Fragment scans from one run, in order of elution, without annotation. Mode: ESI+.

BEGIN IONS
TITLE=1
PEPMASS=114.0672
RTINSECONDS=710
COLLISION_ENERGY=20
70.066 100
114.066 91
END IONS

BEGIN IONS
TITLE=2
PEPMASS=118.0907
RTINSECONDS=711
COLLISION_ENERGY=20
118.086 100
END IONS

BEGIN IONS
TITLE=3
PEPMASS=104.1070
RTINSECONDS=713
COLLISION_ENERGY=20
104.107 100
END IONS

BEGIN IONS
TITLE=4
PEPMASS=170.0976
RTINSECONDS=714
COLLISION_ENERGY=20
83.060 22
96.068 39
109.076 22
124.087 100
END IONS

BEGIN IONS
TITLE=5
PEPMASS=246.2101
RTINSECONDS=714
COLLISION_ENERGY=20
88.076 41
246.206 100
END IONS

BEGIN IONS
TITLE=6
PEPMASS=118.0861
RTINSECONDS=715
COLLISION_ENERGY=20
118.086 100
END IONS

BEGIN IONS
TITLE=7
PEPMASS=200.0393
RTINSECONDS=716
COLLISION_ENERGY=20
98.975 100
101.009 80
END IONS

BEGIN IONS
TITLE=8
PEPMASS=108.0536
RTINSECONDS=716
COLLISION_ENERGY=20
82.052 78
83.060 100
END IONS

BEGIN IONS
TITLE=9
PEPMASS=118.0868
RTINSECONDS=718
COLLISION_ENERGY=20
72.080 23
118.086 100
END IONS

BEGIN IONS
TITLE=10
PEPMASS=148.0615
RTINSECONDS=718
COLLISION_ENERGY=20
84.044 100
END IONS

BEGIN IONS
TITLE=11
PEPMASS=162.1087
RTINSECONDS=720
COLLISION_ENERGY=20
162.112 100
END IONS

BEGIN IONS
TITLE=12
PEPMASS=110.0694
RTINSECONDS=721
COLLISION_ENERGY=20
82.053 99
83.060 80
110.071 100
END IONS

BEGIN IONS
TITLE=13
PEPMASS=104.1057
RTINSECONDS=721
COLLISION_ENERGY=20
104.107 100
END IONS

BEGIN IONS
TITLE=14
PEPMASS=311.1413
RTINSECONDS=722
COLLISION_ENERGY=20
110.071 43
156.076 100
END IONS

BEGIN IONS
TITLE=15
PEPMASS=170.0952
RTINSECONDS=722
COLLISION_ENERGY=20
83.060 17
95.060 16
96.068 60
97.076 15
109.076 29
124.087 100
170.092 25
END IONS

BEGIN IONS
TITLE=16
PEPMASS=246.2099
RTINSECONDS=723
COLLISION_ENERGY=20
88.075 100
END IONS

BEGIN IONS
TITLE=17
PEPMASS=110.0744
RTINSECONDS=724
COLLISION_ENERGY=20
81.044 49
82.053 96
83.061 100
93.044 48
110.072 55
END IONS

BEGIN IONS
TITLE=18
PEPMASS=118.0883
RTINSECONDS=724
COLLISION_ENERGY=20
118.087 100
END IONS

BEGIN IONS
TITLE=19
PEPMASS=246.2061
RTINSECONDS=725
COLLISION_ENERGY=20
88.076 25
246.206 100
END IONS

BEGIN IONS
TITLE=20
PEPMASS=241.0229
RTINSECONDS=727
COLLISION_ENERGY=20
74.006 28
74.023 79
120.012 100
122.027 36
151.984 60
END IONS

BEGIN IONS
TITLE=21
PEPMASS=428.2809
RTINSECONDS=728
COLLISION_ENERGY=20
313.271 91
393.241 100
END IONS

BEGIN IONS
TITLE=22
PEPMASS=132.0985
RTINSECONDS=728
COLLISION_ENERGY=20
86.096 100
END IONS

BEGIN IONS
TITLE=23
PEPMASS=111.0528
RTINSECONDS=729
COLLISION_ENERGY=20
82.053 94
83.060 100
93.044 44
111.056 72
END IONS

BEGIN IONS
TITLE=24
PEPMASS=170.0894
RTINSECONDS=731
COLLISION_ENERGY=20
83.060 28
95.061 25
96.068 84
97.075 35
109.077 33
124.087 100
170.092 42
END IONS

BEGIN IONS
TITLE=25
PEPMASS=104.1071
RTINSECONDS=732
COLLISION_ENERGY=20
104.108 100
END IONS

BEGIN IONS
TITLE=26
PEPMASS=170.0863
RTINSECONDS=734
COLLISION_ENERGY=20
83.060 24
95.060 25
96.068 84
97.076 27
109.075 36
124.087 100
END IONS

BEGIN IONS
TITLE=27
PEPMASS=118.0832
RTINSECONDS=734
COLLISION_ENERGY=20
118.086 100
END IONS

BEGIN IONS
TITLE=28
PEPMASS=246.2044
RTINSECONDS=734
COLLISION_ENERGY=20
88.075 29
246.205 100
END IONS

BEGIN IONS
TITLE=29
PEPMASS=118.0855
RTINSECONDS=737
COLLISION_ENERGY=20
118.087 100
END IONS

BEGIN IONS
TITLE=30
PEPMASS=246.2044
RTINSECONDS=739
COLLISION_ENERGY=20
228.195 23
246.206 100
END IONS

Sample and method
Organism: Homo sapiens
Instrument: Bruker Impact II QqTOF
Preparation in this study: Serum extracted with methanol and methyl tert-butyl ether, polar phase reconstituted in acetonitrile/water; HILIC (SeQuant ZIC-pHILIC) LC-MS/MS on Bruker Impact II QqTOF, data-dependent acquisition, positive mode.
Study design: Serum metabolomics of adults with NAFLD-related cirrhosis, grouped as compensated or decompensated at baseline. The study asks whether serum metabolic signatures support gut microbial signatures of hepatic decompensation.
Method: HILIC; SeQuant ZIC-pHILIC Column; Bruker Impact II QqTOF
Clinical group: compensated NAFLD-related cirrhosis
Material: serum
This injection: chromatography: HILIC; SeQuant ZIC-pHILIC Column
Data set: Cirrhosis-related metabolomics study
